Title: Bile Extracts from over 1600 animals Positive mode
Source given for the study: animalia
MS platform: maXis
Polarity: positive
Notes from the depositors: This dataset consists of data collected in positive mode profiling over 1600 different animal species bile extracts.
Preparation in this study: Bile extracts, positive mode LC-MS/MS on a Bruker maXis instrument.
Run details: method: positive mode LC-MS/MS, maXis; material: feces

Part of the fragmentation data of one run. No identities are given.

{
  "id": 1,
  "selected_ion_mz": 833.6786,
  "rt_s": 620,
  "peakList": [[158.9650, 6], [327.2293, 7], [403.2292, 7], [549.4435, 19], [577.4442, 17], [762.6147, 8], [763.5931, 9], [765.5375, 8], [767.4349, 11], [767.5520, 58], [768.5678, 31], [831.5754, 10], [831.6481, 13], [833.6804, 100]]
}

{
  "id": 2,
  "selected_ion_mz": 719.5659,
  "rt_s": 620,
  "peakList": [[187.1163, 13], [189.0957, 12], [437.2941, 13], [463.2687, 20], [463.3470, 100], [464.3583, 49], [467.3040, 16], [650.4708, 15], [716.5723, 27], [716.6431, 12], [717.4365, 15], [717.4869, 40], [717.5367, 51], [717.5995, 34]]
}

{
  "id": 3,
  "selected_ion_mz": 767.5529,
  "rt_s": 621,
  "peakList": [[327.1527, 3], [327.2262, 23], [328.2334, 6], [367.2213, 3], [485.2145, 3], [485.3024, 14], [486.3013, 5], [763.5773, 4], [763.6087, 4], [764.5649, 4], [764.6113, 8], [765.5226, 4], [765.5900, 11], [767.5573, 100]]
}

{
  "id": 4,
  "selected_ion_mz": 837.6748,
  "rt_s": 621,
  "peakList": [[485.3051, 10], [577.4147, 7], [631.4791, 7], [767.4315, 13], [767.5588, 99], [768.5686, 51], [769.5648, 22], [805.6537, 7], [833.6791, 15], [834.6304, 13], [834.6940, 21], [835.5460, 31], [835.6392, 36], [837.6774, 100]]
}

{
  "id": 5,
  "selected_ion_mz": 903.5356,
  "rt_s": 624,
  "peakList": [[158.9638, 7], [327.2223, 8], [767.5591, 100], [768.4233, 7], [768.5638, 46], [769.5546, 17], [835.5254, 10], [836.5524, 15], [836.6620, 6], [837.6600, 9], [900.7057, 8], [901.6851, 12], [901.7303, 13], [903.5347, 13]]
}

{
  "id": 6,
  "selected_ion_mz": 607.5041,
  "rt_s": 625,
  "peakList": [[142.9357, 11], [164.8796, 8], [164.9184, 39], [211.0371, 6], [211.0968, 11], [329.2339, 6], [351.2587, 100], [352.2572, 15], [494.9884, 6], [604.5740, 10], [605.2682, 6], [605.3525, 6], [605.5403, 10], [607.5035, 49]]
}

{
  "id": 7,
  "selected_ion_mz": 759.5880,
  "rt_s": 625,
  "peakList": [[349.1929, 7], [351.2129, 22], [351.2447, 13], [479.3476, 7], [690.4555, 7], [690.5924, 100], [691.5972, 46], [692.5232, 6], [692.5786, 14], [755.6502, 8], [756.6146, 11], [757.5720, 12], [757.6409, 13], [759.5820, 27]]
}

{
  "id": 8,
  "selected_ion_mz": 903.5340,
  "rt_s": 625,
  "peakList": [[226.9521, 9], [627.2475, 9], [648.4742, 9], [671.4886, 8], [767.4471, 18], [767.5514, 100], [768.5550, 38], [769.5692, 20], [835.5541, 9], [837.6646, 12], [838.6511, 12], [899.6642, 9], [900.6827, 9], [901.6772, 16]]
}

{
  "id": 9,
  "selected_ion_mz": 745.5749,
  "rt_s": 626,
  "peakList": [[142.9377, 5], [164.9196, 6], [317.1966, 4], [319.2115, 12], [321.2382, 35], [322.2442, 8], [678.5561, 4], [678.6053, 10], [679.6135, 4], [742.5314, 4], [742.5815, 4], [743.4750, 5], [743.5907, 25], [745.5723, 100]]
}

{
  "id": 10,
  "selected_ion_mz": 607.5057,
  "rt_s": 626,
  "peakList": [[142.9392, 34], [160.9478, 7], [164.9210, 29], [283.2673, 12], [325.2210, 7], [351.2205, 17], [351.2624, 100], [352.2395, 16], [352.2689, 27], [588.5476, 5], [604.4424, 7], [604.5575, 6], [605.4285, 6], [605.5042, 10]]
}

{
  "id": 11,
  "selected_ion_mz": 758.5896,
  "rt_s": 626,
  "peakList": [[351.2030, 10], [690.5989, 100], [691.4892, 5], [691.6052, 42], [692.5438, 5], [692.6116, 14], [712.5882, 5], [754.5690, 5], [754.6143, 12], [755.4648, 6], [755.5801, 9], [755.6420, 11], [756.5756, 10], [756.6404, 12]]
}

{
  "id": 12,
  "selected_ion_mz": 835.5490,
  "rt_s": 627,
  "peakList": [[327.2301, 9], [405.2457, 7], [765.5715, 9], [767.3972, 7], [767.4656, 16], [767.5517, 100], [768.3596, 7], [768.5633, 39], [769.5634, 13], [832.5981, 9], [832.7092, 6], [833.5265, 8], [833.6108, 14], [833.6757, 10]]
}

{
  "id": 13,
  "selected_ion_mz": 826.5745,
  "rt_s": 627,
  "peakList": [[165.0869, 7], [573.3956, 7], [690.6009, 100], [691.6151, 47], [692.5574, 12], [692.6285, 14], [759.5924, 12], [761.6146, 11], [767.5463, 15], [768.5255, 7], [822.6896, 19], [823.6450, 19], [823.6996, 22], [824.6617, 16]]
}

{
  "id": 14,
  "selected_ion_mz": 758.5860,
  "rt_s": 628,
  "peakList": [[335.2169, 6], [351.2175, 17], [353.2292, 11], [690.3896, 5], [690.6030, 100], [691.4921, 7], [691.6080, 48], [692.5619, 5], [692.6131, 5], [754.6075, 9], [755.5479, 7], [755.6165, 23], [756.6066, 14], [758.5952, 14]]
}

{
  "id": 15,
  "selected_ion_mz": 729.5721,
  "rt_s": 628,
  "peakList": [[319.1573, 7], [319.2224, 100], [320.1888, 10], [320.2220, 18], [321.2344, 12], [658.5697, 8], [660.5947, 36], [661.5845, 13], [663.5260, 7], [685.4326, 20], [726.5944, 14], [727.5344, 17], [727.5890, 28], [729.5785, 77]]
}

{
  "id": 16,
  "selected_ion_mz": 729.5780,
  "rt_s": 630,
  "peakList": [[303.1468, 10], [317.1807, 6], [319.2225, 100], [320.2315, 21], [321.2379, 29], [477.3275, 13], [660.5297, 6], [660.5866, 23], [661.5916, 16], [685.4306, 7], [686.4464, 8], [726.5596, 11], [727.5865, 21], [729.5779, 61]]
}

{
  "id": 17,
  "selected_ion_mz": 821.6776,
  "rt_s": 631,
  "peakList": [[146.9857, 6], [421.2293, 17], [422.2405, 9], [669.5632, 6], [750.6008, 6], [753.5287, 6], [753.6354, 7], [789.6667, 6], [817.6458, 7], [818.5634, 6], [818.6184, 11], [819.5228, 7], [819.6150, 15], [821.6751, 100]]
}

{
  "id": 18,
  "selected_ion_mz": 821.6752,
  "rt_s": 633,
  "peakList": [[158.9564, 6], [269.1798, 9], [421.1400, 6], [421.2261, 38], [690.5947, 13], [753.5783, 8], [753.6161, 8], [755.5999, 6], [817.5330, 7], [817.6318, 10], [818.6036, 12], [818.6622, 7], [819.6054, 22], [821.6729, 100]]
}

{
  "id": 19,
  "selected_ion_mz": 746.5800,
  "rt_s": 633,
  "peakList": [[202.0574, 10], [319.2218, 17], [321.2378, 19], [452.3047, 12], [461.3285, 14], [463.3543, 11], [678.4765, 14], [678.5947, 100], [679.6080, 46], [680.6000, 13], [743.5387, 30], [743.5909, 25], [744.5734, 35], [746.5854, 76]]
}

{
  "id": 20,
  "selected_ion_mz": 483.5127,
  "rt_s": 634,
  "peakList": [[97.0889, 11], [98.0999, 9], [111.1173, 27], [112.1236, 9], [218.1187, 100], [219.1153, 30], [269.0061, 11]]
}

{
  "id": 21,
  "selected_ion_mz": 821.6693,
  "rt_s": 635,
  "peakList": [[135.0066, 6], [135.1225, 7], [203.1292, 7], [397.2400, 7], [421.1909, 7], [421.2334, 31], [422.2319, 18], [690.6039, 6], [753.6213, 13], [789.6008, 7], [818.6156, 7], [819.5877, 16], [819.6730, 17], [821.6786, 100]]
}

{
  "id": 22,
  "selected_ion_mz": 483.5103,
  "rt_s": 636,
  "peakList": [[97.1015, 29], [109.0751, 9], [111.1044, 9], [125.1275, 11], [197.0047, 8], [218.1186, 100], [218.2463, 8], [219.1241, 19], [220.1039, 11], [269.2033, 8], [269.2731, 8], [374.2675, 10], [481.3886, 8]]
}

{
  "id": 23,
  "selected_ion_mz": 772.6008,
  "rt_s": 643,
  "peakList": [[226.9539, 5], [345.1994, 5], [365.2303, 5], [519.3693, 7], [704.6099, 100], [705.5304, 12], [705.6090, 38], [706.5316, 4], [706.5883, 6], [706.6289, 12], [769.6041, 7], [770.5916, 6], [770.6392, 8], [772.5910, 5]]
}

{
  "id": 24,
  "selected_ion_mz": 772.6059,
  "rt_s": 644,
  "peakList": [[226.9483, 9], [351.2457, 6], [519.3527, 7], [519.3831, 10], [703.5729, 7], [704.4754, 11], [704.6146, 100], [705.6179, 62], [706.6160, 22], [707.6294, 5], [726.6024, 6], [769.5141, 6], [769.5940, 9], [770.5949, 9]]
}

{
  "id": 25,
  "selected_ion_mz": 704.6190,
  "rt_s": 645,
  "peakList": [[164.0975, 11], [226.9535, 18], [293.1783, 11], [293.2096, 14], [294.2164, 9], [311.1344, 9], [463.3202, 7], [622.5165, 7], [701.5206, 16], [701.5702, 16], [702.4822, 10], [702.5311, 12], [702.5836, 21], [704.6211, 100]]
}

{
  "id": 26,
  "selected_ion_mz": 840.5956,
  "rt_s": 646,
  "peakList": [[195.1057, 3], [261.1421, 3], [587.4311, 3], [704.4518, 5], [704.6179, 100], [705.4941, 8], [705.6129, 36], [706.6027, 8], [770.6019, 3], [771.5944, 4], [837.6166, 6], [837.6707, 13], [838.5925, 6], [838.6611, 9]]
}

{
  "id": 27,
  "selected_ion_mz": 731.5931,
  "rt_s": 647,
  "peakList": [[319.2265, 5], [321.1699, 7], [321.2364, 100], [322.1992, 5], [322.2497, 19], [421.2310, 3], [479.3125, 4], [479.3543, 6], [501.3768, 3], [691.5206, 3], [715.5795, 3], [728.5801, 4], [729.5720, 12], [731.6000, 96]]
}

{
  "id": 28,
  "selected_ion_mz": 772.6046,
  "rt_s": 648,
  "peakList": [[321.2278, 2], [704.6170, 100], [705.6171, 43], [706.6249, 14], [726.5988, 5], [727.6117, 3], [769.5605, 3], [769.6190, 3], [770.4952, 2], [770.5886, 3]]
}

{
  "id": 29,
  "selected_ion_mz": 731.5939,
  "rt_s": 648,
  "peakList": [[187.1385, 2], [311.1440, 2], [321.1410, 4], [321.2381, 100], [322.1954, 3], [322.2415, 24], [323.1744, 2], [323.2527, 5], [421.2097, 3], [477.3267, 2], [479.3497, 6], [664.4439, 2], [729.5950, 7], [731.5930, 69]]
}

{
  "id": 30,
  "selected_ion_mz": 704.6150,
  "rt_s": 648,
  "peakList": [[124.0740, 2], [220.0906, 2], [226.9435, 5], [279.1954, 3], [293.1680, 2], [311.1553, 3], [421.2262, 3], [684.5649, 2], [689.5393, 2], [701.4196, 2], [701.5400, 15], [702.4510, 4], [702.5521, 18], [704.6131, 100]]
}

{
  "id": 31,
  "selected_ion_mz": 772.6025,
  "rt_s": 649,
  "peakList": [[519.3857, 2], [704.4443, 3], [704.6135, 100], [705.6188, 47], [706.6183, 11], [726.5903, 2], [769.6054, 4], [772.6111, 3]]
}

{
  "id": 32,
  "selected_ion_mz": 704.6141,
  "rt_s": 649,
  "peakList": [[95.0846, 2], [109.1050, 2], [126.0902, 2], [147.1143, 3], [273.1914, 2], [279.1044, 2], [281.1379, 2], [321.2339, 2], [449.3448, 2], [451.3075, 2], [686.5903, 2], [701.5471, 25], [702.5469, 19], [704.6166, 100]]
}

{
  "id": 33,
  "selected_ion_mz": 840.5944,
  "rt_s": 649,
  "peakList": [[587.4415, 3], [704.3200, 3], [704.4438, 4], [704.4968, 8], [704.6102, 100], [705.5087, 5], [705.6188, 39], [706.5605, 6], [706.6132, 13], [773.6112, 3], [837.5770, 3], [837.6798, 17], [838.6234, 6], [838.6797, 8]]
}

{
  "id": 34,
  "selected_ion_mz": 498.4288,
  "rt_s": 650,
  "peakList": [[158.9672, 3], [226.9381, 4], [232.1319, 47], [233.1420, 13], [234.1363, 4], [496.3398, 3], [498.4262, 100]]
}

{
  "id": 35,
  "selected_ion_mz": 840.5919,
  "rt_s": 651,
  "peakList": [[159.1215, 2], [331.2170, 3], [343.2203, 2], [587.4101, 3], [704.6133, 100], [705.6221, 52], [706.5752, 5], [706.6244, 15], [727.5420, 2], [773.5976, 4], [836.6575, 4], [837.6527, 6], [838.6487, 5], [838.6890, 6]]
}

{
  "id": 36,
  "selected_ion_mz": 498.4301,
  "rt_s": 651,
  "peakList": [[102.1344, 3], [111.0881, 3], [158.9608, 4], [176.9568, 3], [232.1339, 56], [233.1401, 11], [265.1398, 3], [430.2894, 2], [498.4269, 100]]
}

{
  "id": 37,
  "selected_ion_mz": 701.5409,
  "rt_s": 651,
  "peakList": [[125.1359, 43], [281.1331, 82], [299.1754, 50], [321.2269, 74], [421.2174, 58], [633.4886, 41], [698.3932, 41], [699.5803, 100]]
}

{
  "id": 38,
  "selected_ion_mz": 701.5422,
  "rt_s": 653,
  "peakList": [[107.0848, 35], [164.0642, 36], [217.1329, 28], [222.1443, 37], [270.1172, 35], [281.1419, 50], [290.2376, 30], [300.1812, 36], [447.3233, 36], [684.4580, 36], [698.3812, 28], [698.4569, 32], [699.5214, 100], [699.6366, 35]]
}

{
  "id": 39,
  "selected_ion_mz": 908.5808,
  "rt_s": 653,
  "peakList": [[158.9639, 78], [226.9051, 7], [226.9519, 100], [552.2700, 9], [704.5281, 7], [704.6191, 32], [705.5513, 7], [705.6210, 16], [840.6793, 7], [905.5780, 7], [905.7458, 37], [906.6296, 11], [906.6862, 13], [906.7515, 32]]
}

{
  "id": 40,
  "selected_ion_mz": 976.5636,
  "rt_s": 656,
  "peakList": [[158.9634, 38], [226.9537, 100], [247.1389, 5], [294.9369, 6], [354.2190, 5], [519.3932, 7], [633.4513, 7], [704.6185, 12], [775.6715, 7], [972.7335, 9], [973.6785, 6], [973.7505, 6], [974.7136, 9], [974.7936, 12]]
}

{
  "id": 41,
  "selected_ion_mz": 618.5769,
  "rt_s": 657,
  "peakList": [[101.0449, 14], [118.0015, 9], [142.9400, 9], [225.1082, 12], [321.2365, 9], [393.9716, 19], [415.9271, 11], [455.9878, 13], [477.9866, 10], [540.0000, 18], [615.6083, 10], [616.5170, 10], [616.5641, 12], [618.5830, 100]]
}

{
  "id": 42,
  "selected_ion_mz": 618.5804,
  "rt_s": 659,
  "peakList": [[117.9504, 8], [155.0571, 8], [209.1013, 9], [229.1270, 8], [288.9397, 8], [296.2213, 8], [344.2587, 9], [455.9668, 14], [539.9297, 10], [539.9913, 19], [558.0123, 12], [616.5146, 11], [616.5556, 18], [618.5825, 100]]
}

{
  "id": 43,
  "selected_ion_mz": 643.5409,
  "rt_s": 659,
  "peakList": [[282.2719, 5], [283.2615, 5], [641.4639, 6], [643.5378, 100]]
}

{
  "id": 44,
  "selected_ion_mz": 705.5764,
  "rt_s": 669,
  "peakList": [[135.0061, 5], [158.9633, 8], [163.1155, 5], [226.9486, 25], [228.9579, 6], [294.9365, 5], [299.1234, 7], [449.3388, 7], [637.4370, 6], [702.5507, 7], [702.5929, 7], [703.1924, 5], [703.5493, 15], [705.5842, 100]]
}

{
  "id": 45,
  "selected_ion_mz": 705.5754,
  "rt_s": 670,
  "peakList": [[134.0878, 4], [147.1155, 4], [162.9749, 4], [165.0309, 6], [173.1366, 5], [226.9491, 9], [449.3394, 20], [450.3425, 7], [463.3488, 5], [637.3914, 6], [702.5183, 5], [703.4547, 5], [703.5615, 17], [705.5820, 100]]
}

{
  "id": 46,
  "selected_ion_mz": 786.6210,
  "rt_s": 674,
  "peakList": [[167.1219, 5], [226.9566, 11], [379.1931, 6], [561.4486, 6], [718.5362, 11], [718.6272, 100], [719.6347, 50], [720.6125, 14], [720.6581, 9], [741.6005, 8], [747.5662, 6], [783.6480, 10], [784.6650, 6], [786.6166, 7]]
}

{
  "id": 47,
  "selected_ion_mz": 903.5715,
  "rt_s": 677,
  "peakList": [[503.2491, 19], [521.2518, 19], [538.2611, 29], [539.2683, 14], [565.2489, 21], [566.2503, 17], [581.2737, 13], [607.2689, 19], [625.2656, 100], [626.2773, 30], [769.5770, 16], [885.5374, 18], [885.5765, 15], [903.5631, 51]]
}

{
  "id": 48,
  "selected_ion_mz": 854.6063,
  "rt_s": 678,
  "peakList": [[206.1597, 4], [226.9644, 5], [243.9489, 5], [331.1743, 5], [718.6333, 100], [719.5637, 19], [719.6359, 49], [720.5778, 6], [720.6449, 13], [789.6154, 5], [850.6522, 5], [851.6039, 5], [851.6591, 7], [852.6347, 5]]
}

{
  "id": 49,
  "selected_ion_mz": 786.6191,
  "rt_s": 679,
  "peakList": [[331.2418, 4], [380.2812, 3], [443.3221, 3], [463.3505, 4], [498.3967, 4], [717.5992, 5], [718.4816, 7], [718.6290, 100], [719.6337, 45], [720.5818, 12], [720.6241, 15], [721.5768, 4], [740.6146, 9], [754.6623, 4]]
}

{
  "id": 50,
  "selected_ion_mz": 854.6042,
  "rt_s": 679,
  "peakList": [[105.0694, 5], [158.9708, 9], [230.1893, 5], [276.1243, 6], [461.3559, 5], [718.4846, 6], [718.5341, 8], [718.6341, 100], [719.6089, 52], [720.6337, 9], [851.6210, 7], [851.6942, 5], [852.6389, 8], [852.7454, 8]]
}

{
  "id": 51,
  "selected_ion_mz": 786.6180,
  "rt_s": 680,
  "peakList": [[124.0942, 4], [184.0726, 5], [421.2143, 3], [718.3871, 6], [718.6285, 100], [719.4901, 4], [719.5617, 17], [719.6389, 39], [720.6229, 13], [721.6430, 3], [740.6178, 9], [741.5893, 4], [770.6583, 3], [783.6511, 5]]
}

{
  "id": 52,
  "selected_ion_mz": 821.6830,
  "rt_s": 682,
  "peakList": [[120.9902, 6], [123.0986, 6], [321.1518, 9], [421.2337, 36], [488.3907, 6], [688.5832, 24], [688.6319, 44], [689.6210, 20], [690.6055, 8], [751.6035, 12], [755.5982, 6], [756.5953, 6], [819.6237, 19], [821.6827, 100]]
}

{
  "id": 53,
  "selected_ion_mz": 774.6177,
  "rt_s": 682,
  "peakList": [[226.9435, 8], [347.1786, 8], [351.2253, 7], [363.2159, 7], [365.2007, 9], [365.2267, 9], [367.2513, 12], [704.6047, 8], [705.5703, 13], [706.6365, 100], [707.6334, 38], [708.6148, 7], [708.6440, 12], [771.6177, 13]]
}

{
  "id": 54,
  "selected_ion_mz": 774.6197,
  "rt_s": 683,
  "peakList": [[226.9449, 6], [365.2257, 7], [367.2475, 13], [705.5335, 5], [706.5204, 13], [706.6260, 100], [707.5867, 20], [707.6342, 37], [708.6052, 5], [708.6495, 7], [728.5958, 6], [729.5865, 5], [771.5945, 5], [774.6109, 9]]
}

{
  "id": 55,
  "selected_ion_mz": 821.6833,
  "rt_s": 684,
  "peakList": [[275.1671, 7], [335.1992, 7], [371.2427, 7], [421.2336, 21], [422.2450, 14], [620.9406, 8], [621.3973, 9], [688.4781, 7], [688.6153, 21], [689.5453, 7], [689.5761, 8], [689.6334, 8], [819.6721, 11], [821.6854, 100]]
}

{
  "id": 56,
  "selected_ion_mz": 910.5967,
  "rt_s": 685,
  "peakList": [[158.9637, 86], [226.9473, 100], [655.5017, 19], [656.4540, 10], [656.5059, 11], [657.5128, 8], [706.6097, 17], [706.6447, 26], [707.6411, 14], [708.6493, 8], [907.6768, 8], [907.7369, 17], [908.7205, 8], [908.7578, 10]]
}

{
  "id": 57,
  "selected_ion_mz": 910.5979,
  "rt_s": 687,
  "peakList": [[158.9658, 100], [226.9534, 82], [261.0764, 6], [430.9121, 7], [463.3650, 6], [655.4426, 7], [655.5031, 26], [656.4708, 6], [706.6372, 28], [707.6379, 12], [907.6621, 7], [907.7439, 17], [908.7084, 6], [908.7494, 9]]
}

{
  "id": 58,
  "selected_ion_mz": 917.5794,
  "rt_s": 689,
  "peakList": [[551.1475, 8], [551.2615, 100], [552.1232, 5], [552.2717, 49], [553.2691, 12], [579.2562, 8], [607.2525, 13], [638.2726, 8], [639.1952, 8], [639.2822, 39], [640.2875, 18], [747.5410, 5], [830.5612, 11], [915.6925, 6]]
}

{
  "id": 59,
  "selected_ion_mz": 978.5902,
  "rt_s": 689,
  "peakList": [[158.9629, 32], [159.9673, 5], [175.0336, 6], [223.2172, 5], [226.9516, 100], [294.9383, 20], [706.6293, 20], [707.5571, 6], [707.6336, 9], [728.6100, 5], [729.6024, 5], [776.6299, 6], [974.7225, 5], [975.7635, 5]]
}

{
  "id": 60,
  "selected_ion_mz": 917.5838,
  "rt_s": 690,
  "peakList": [[551.1640, 7], [551.2631, 100], [552.2708, 56], [553.2833, 16], [579.2710, 5], [607.2581, 9], [608.2394, 5], [639.2162, 7], [639.2842, 44], [640.2354, 5], [640.2903, 16], [641.2845, 5], [830.5597, 14], [917.5878, 33]]
}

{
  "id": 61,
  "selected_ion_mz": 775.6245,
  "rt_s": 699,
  "peakList": [[349.2378, 6], [353.2258, 6], [365.2279, 7], [367.2492, 35], [381.2361, 6], [706.3950, 6], [706.4999, 11], [706.6300, 100], [707.6360, 49], [708.6180, 14], [708.6638, 11], [728.6186, 9], [773.5120, 7], [773.5922, 17]]
}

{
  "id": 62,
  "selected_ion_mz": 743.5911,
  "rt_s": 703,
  "peakList": [[164.9214, 12], [226.9501, 13], [317.2074, 8], [321.2403, 20], [333.2012, 21], [335.1384, 8], [335.2139, 100], [336.1874, 12], [336.2210, 16], [461.3349, 9], [676.6234, 9], [741.4777, 11], [741.5721, 33], [743.5869, 97]]
}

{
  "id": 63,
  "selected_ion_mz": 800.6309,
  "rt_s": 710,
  "peakList": [[108.0877, 7], [134.9970, 6], [158.9669, 13], [226.9440, 11], [664.5786, 6], [731.5845, 9], [732.4770, 6], [732.6511, 100], [733.6534, 31], [734.5563, 7], [734.6024, 10], [734.6591, 8], [755.6323, 6], [798.6968, 6]]
}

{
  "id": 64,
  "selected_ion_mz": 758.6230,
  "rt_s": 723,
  "peakList": [[184.0830, 8], [226.9506, 30], [329.1846, 8], [335.2268, 8], [367.2457, 7], [688.5676, 7], [688.6246, 15], [690.5268, 11], [690.5851, 20], [690.6346, 100], [691.5381, 7], [691.6435, 39], [692.6320, 8], [758.6209, 17]]
}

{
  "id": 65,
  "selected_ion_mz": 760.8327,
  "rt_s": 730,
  "peakList": [[158.9603, 16], [184.0729, 100], [200.9474, 12], [216.9232, 16], [226.9524, 72], [284.9091, 18], [336.9171, 9], [352.8820, 10], [354.8999, 12], [367.2429, 7], [420.8777, 8], [635.4541, 8], [690.6362, 11], [691.6464, 14]]
}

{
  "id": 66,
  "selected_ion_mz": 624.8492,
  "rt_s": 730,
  "peakList": [[142.9431, 8], [158.9689, 9], [200.9492, 10], [216.9243, 10], [218.9138, 7], [226.9504, 15], [477.9901, 5], [540.0095, 17], [558.0203, 5], [606.6156, 6], [621.4403, 7], [621.8871, 8], [622.0298, 100], [623.0239, 22]]
}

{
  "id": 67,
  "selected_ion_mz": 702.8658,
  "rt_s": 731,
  "peakList": [[158.9622, 25], [159.9716, 2], [184.0728, 15], [226.9510, 100], [227.9597, 4], [294.9263, 4], [362.9046, 3], [362.9296, 6], [430.9075, 5], [634.4454, 14], [635.3970, 4], [635.4545, 5], [636.4318, 4], [637.4182, 3]]
}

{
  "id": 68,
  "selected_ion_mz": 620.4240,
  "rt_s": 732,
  "peakList": [[142.9347, 16], [158.9634, 19], [200.9502, 7], [226.9506, 12], [393.9747, 6], [413.9721, 7], [475.9555, 10], [477.9925, 8], [539.9104, 6], [539.9539, 8], [540.0066, 16], [540.9933, 7], [558.0336, 7], [620.4268, 100]]
}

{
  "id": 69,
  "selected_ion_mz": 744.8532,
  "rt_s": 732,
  "peakList": [[158.9605, 10], [164.9132, 8], [200.9526, 100], [216.9238, 9], [226.9495, 65], [232.9019, 19], [268.9358, 8], [270.9772, 16], [336.9242, 70], [404.9102, 27], [472.8650, 11], [472.9052, 16], [540.8787, 7], [676.4633, 8]]
}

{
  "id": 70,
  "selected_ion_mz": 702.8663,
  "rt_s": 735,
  "peakList": [[158.9641, 19], [184.0730, 4], [226.9521, 100], [227.9575, 2], [362.9269, 13], [430.9075, 3]]
}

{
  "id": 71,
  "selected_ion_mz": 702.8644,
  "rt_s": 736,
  "peakList": [[158.9646, 20], [184.0740, 4], [226.9507, 100], [227.9523, 4], [294.9369, 3], [362.9222, 11], [430.9102, 5]]
}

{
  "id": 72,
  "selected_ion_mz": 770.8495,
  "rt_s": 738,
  "peakList": [[158.9639, 21], [184.0746, 5], [200.9456, 4], [226.9509, 100], [227.9536, 3], [294.9350, 6], [336.9092, 3], [336.9355, 3], [359.8869, 4], [362.9247, 18], [364.8664, 3], [430.9125, 8], [437.1936, 3], [570.8611, 2]]
}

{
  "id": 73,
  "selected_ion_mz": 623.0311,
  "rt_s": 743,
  "peakList": [[269.9316, 10], [287.9474, 9], [331.9544, 18], [351.9636, 10], [393.9698, 20], [413.9690, 14], [415.9735, 14], [455.9818, 16], [475.9949, 24], [477.9875, 35], [540.0055, 100], [541.0093, 12], [558.0141, 31], [623.0292, 76]]
}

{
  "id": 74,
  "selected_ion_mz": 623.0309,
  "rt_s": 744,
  "peakList": [[287.9466, 9], [331.9536, 11], [351.9600, 10], [393.9711, 28], [413.9804, 10], [415.9765, 15], [455.9897, 25], [475.9943, 30], [477.9809, 33], [478.9876, 8], [540.0079, 100], [541.0115, 12], [558.0166, 41], [623.0307, 82]]
}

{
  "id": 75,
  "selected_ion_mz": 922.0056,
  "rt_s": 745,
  "peakList": [[198.9579, 7], [226.9387, 12], [245.1483, 5], [452.8526, 7], [922.0064, 100]]
}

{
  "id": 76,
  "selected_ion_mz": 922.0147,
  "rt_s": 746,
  "peakList": [[184.0628, 6], [301.1309, 11], [304.8822, 5], [361.8789, 6], [789.9902, 6], [797.5687, 6], [922.0125, 100]]
}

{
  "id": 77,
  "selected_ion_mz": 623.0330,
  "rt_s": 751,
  "peakList": [[289.9370, 7], [331.9543, 13], [351.9523, 8], [393.9685, 21], [413.9684, 13], [415.9585, 10], [455.9889, 21], [475.9890, 21], [477.9916, 36], [478.9796, 6], [540.0084, 100], [541.0120, 11], [558.0133, 31], [623.0335, 95]]
}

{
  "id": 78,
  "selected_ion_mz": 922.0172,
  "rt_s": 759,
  "peakList": [[186.0738, 3], [227.0191, 3], [243.1406, 3], [297.0057, 3], [301.1410, 5], [360.9569, 3], [447.9121, 3], [622.0040, 6], [622.0371, 5], [644.0142, 3], [678.0016, 4], [709.0342, 3], [789.9882, 4], [922.0129, 100]]
}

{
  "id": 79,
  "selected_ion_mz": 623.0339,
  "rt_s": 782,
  "peakList": [[289.9410, 8], [331.9519, 12], [351.9603, 10], [393.9690, 22], [413.9764, 15], [415.9715, 15], [455.9877, 19], [457.9859, 6], [475.9930, 25], [477.9872, 34], [540.0076, 100], [541.0070, 10], [558.0159, 35], [623.0312, 93]]
}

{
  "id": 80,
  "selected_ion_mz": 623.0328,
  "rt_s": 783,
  "peakList": [[289.9427, 7], [291.9404, 6], [331.9522, 12], [351.9621, 9], [393.9708, 23], [413.9801, 14], [415.9709, 16], [455.9910, 21], [475.9943, 23], [477.9899, 44], [540.0051, 100], [541.0078, 12], [558.0197, 32], [623.0323, 100]]
}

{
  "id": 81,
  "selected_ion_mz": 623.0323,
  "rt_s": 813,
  "peakList": [[289.9445, 8], [331.9542, 13], [351.9612, 9], [353.9594, 7], [393.9693, 22], [413.9782, 13], [415.9738, 13], [455.9888, 18], [475.9931, 24], [477.9889, 41], [540.0058, 100], [541.0106, 12], [558.0149, 30], [623.0315, 90]]
}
